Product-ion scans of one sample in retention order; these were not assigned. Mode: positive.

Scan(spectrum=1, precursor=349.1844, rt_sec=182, mzs=np.array([199.134, 200.137, 288.218, 349.183]), intensities=np.array([1410, 534, 281, 10000]))

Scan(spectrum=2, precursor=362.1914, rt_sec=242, mzs=np.array([362.190]), intensities=np.array([10000]))

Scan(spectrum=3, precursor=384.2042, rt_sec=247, mzs=np.array([144.078, 384.205]), intensities=np.array([1277, 10000]))

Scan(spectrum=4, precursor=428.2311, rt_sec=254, mzs=np.array([425.232, 426.215, 428.230]), intensities=np.array([626, 447, 10000]))

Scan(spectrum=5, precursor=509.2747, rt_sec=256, mzs=np.array([299.143, 393.209, 437.237, 449.234, 506.267, 506.769, 507.275, 509.275]), intensities=np.array([519, 732, 460, 574, 968, 1644, 1046, 10000]))

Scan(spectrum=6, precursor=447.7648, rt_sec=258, mzs=np.array([102.069, 133.087, 144.074, 166.093, 177.115, 189.043, 218.099, 233.071]), intensities=np.array([4384, 7008, 4796, 5449, 10000, 4669, 6147, 8971]))

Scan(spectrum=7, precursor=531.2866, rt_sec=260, mzs=np.array([133.088, 144.077, 261.129, 349.182, 393.204, 493.260, 506.776, 525.285, 528.278, 528.782, 529.286, 529.778, 531.287]), intensities=np.array([380, 432, 370, 397, 615, 421, 363, 501, 2142, 1569, 1365, 529, 10000]))

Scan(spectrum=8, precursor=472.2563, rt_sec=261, mzs=np.array([133.086, 166.087, 177.112, 196.081, 207.055, 233.070, 284.137, 447.228, 447.741, 469.247, 469.746, 470.247, 472.256]), intensities=np.array([352, 199, 237, 216, 168, 305, 172, 244, 144, 398, 458, 202, 10000]))

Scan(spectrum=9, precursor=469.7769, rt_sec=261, mzs=np.array([133.088, 144.077, 166.093, 177.113, 188.103, 218.099, 240.109, 251.081, 277.096, 284.138, 349.176, 447.735]), intensities=np.array([7862, 10000, 4279, 7487, 2674, 3767, 4116, 3371, 4767, 2744, 3489, 2558]))

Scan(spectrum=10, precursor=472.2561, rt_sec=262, mzs=np.array([133.085, 144.077, 177.113, 240.116, 447.742, 469.250, 469.749, 472.255]), intensities=np.array([488, 470, 431, 479, 370, 528, 828, 10000]))

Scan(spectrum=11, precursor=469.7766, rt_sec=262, mzs=np.array([133.085, 453.196]), intensities=np.array([10000, 8811]))

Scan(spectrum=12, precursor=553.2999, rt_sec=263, mzs=np.array([437.234, 525.292, 550.289, 550.792, 551.290, 553.301]), intensities=np.array([536, 347, 1003, 439, 347, 10000]))

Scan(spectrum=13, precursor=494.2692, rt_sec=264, mzs=np.array([133.086, 144.076, 166.094, 218.099, 491.259, 491.766, 492.763, 494.269]), intensities=np.array([320, 284, 187, 318, 664, 627, 219, 10000]))

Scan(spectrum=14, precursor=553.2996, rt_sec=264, mzs=np.array([115.965, 233.069, 550.292, 550.793, 551.301, 553.299]), intensities=np.array([696, 493, 1098, 983, 535, 10000]))

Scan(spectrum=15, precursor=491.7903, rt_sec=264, mzs=np.array([133.086, 144.079, 177.112, 218.098, 221.137, 233.069, 240.111, 262.126, 469.241]), intensities=np.array([10000, 5143, 5864, 2716, 2592, 4957, 2695, 3641, 7386]))

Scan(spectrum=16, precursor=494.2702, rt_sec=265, mzs=np.array([133.084, 144.078, 166.093, 218.103, 221.135, 277.095, 321.121, 491.260, 491.760, 494.270]), intensities=np.array([510, 393, 250, 339, 361, 303, 214, 555, 270, 10000]))

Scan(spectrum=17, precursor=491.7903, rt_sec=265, mzs=np.array([133.086, 144.077, 177.112, 469.248]), intensities=np.array([8723, 10000, 9119, 6763]))

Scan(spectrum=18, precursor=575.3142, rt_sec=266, mzs=np.array([393.216, 481.264, 525.285, 537.294, 572.306, 572.811, 575.314]), intensities=np.array([380, 404, 429, 394, 1008, 1412, 10000]))

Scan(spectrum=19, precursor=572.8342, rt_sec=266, mzs=np.array([177.110, 481.263, 493.280, 525.288]), intensities=np.array([6258, 10000, 6668, 8656]))

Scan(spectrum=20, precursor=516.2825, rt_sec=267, mzs=np.array([133.086, 144.078, 166.091, 177.112, 188.102, 189.041, 233.069, 265.165, 491.257, 513.272, 513.773, 514.279, 516.283]), intensities=np.array([439, 206, 132, 350, 127, 136, 151, 127, 136, 265, 550, 194, 10000]))

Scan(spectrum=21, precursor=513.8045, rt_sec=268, mzs=np.array([133.087, 144.077, 166.091, 175.095, 177.113, 188.107, 221.138, 233.071, 240.110, 262.135, 321.125, 491.262]), intensities=np.array([4918, 8404, 3788, 1798, 10000, 2722, 3596, 2451, 2961, 2037, 2945, 3614]))

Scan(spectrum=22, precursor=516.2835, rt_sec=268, mzs=np.array([133.087, 144.076, 166.091, 177.110, 188.105, 305.158, 513.274, 513.776, 514.284, 516.283]), intensities=np.array([383, 655, 146, 395, 210, 178, 274, 406, 299, 10000]))

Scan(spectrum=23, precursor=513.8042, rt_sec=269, mzs=np.array([133.088, 144.076, 177.110, 196.086, 233.071, 277.094, 293.148, 491.259]), intensities=np.array([4068, 10000, 7277, 3954, 3612, 2547, 2376, 2490]))

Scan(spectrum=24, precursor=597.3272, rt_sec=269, mzs=np.array([133.084, 594.322, 594.819, 595.320, 597.328]), intensities=np.array([545, 706, 732, 786, 10000]))

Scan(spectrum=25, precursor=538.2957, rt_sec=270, mzs=np.array([133.086, 144.078, 166.091, 177.112, 188.106, 199.095, 221.138, 513.273, 535.287, 535.789, 536.291, 538.296]), intensities=np.array([234, 426, 254, 204, 94, 111, 151, 98, 402, 352, 210, 10000]))

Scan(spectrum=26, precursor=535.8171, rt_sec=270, mzs=np.array([133.086, 144.077, 166.090, 177.113, 188.104, 218.103, 221.138, 233.070, 240.116, 262.124, 265.164, 287.144, 391.187, 479.249, 491.264, 513.791, 523.278, 525.288]), intensities=np.array([10000, 9131, 5187, 9192, 3853, 2063, 3564, 1775, 2154, 2639, 1653, 1668, 2487, 2350, 2231, 2063, 2291, 2821]))

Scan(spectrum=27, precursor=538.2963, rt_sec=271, mzs=np.array([133.086, 144.077, 177.113, 188.105, 375.193, 525.272, 535.290, 535.790, 538.296]), intensities=np.array([381, 485, 442, 204, 257, 190, 312, 620, 10000]))

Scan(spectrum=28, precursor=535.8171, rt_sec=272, mzs=np.array([133.087, 144.077, 166.091, 177.114, 188.103, 221.143]), intensities=np.array([3927, 7574, 7405, 10000, 3279, 4126]))

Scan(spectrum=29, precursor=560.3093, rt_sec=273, mzs=np.array([131.069, 133.086, 144.078, 166.091, 177.113, 188.105, 210.120, 221.141, 233.068, 243.113, 331.174, 435.224, 557.302, 557.808, 558.306, 560.309]), intensities=np.array([81, 451, 239, 178, 356, 127, 91, 132, 124, 100, 107, 91, 302, 337, 276, 10000]))

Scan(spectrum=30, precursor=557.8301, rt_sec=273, mzs=np.array([133.085, 144.077, 166.089, 174.072, 177.112, 178.113, 188.102, 199.094, 221.141, 233.070, 240.110, 262.125, 287.146, 419.219, 435.218]), intensities=np.array([8032, 6091, 5185, 2176, 10000, 2219, 3037, 1635, 3532, 1927, 2351, 2716, 1694, 2248, 1620]))

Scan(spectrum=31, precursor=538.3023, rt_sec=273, mzs=np.array([124.079, 133.086, 144.077, 177.111, 188.104, 535.286, 538.295]), intensities=np.array([476, 1530, 495, 548, 479, 536, 10000]))

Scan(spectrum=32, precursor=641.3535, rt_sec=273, mzs=np.array([133.088, 581.322, 613.363, 638.346, 638.846, 639.337, 641.353]), intensities=np.array([546, 699, 536, 1053, 1221, 551, 10000]))

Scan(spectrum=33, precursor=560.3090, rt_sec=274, mzs=np.array([133.084, 144.077, 166.093, 177.114, 557.805, 558.309, 560.308]), intensities=np.array([325, 180, 249, 344, 280, 314, 10000]))

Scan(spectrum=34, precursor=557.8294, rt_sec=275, mzs=np.array([133.087, 144.076, 146.089, 166.089, 177.111]), intensities=np.array([9531, 5344, 3561, 5718, 10000]))

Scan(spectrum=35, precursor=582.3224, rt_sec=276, mzs=np.array([133.086, 144.078, 166.089, 177.110, 221.138, 579.311, 579.814, 580.317, 580.814, 582.321]), intensities=np.array([302, 176, 158, 290, 130, 319, 342, 94, 98, 10000]))

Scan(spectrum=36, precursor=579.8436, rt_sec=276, mzs=np.array([111.044, 133.085, 144.075, 166.092, 177.114]), intensities=np.array([2210, 10000, 6249, 2891, 5934]))

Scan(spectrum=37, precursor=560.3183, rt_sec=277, mzs=np.array([133.086, 144.076, 177.112]), intensities=np.array([10000, 6079, 5629]))

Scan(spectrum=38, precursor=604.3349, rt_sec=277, mzs=np.array([133.087, 144.077, 166.090, 177.113, 188.108, 210.116, 221.136, 601.331, 601.828, 602.329, 604.335]), intensities=np.array([428, 280, 175, 305, 113, 101, 186, 259, 437, 237, 10000]))

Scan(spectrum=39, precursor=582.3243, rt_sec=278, mzs=np.array([133.087, 177.112, 188.104, 579.319, 579.813, 582.323]), intensities=np.array([1483, 620, 550, 450, 870, 10000]))

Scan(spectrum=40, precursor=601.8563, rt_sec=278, mzs=np.array([133.086, 144.077, 166.090, 177.111, 188.105, 199.090, 218.098, 221.139, 254.151, 262.125]), intensities=np.array([5672, 10000, 4421, 9635, 3870, 2676, 2011, 2466, 2409, 2295]))

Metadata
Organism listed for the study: Homo sapiens
Instrument: maXis
Material: child mattress dust
Health: asthma
Data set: Mattress Dust
Keywords: asthma
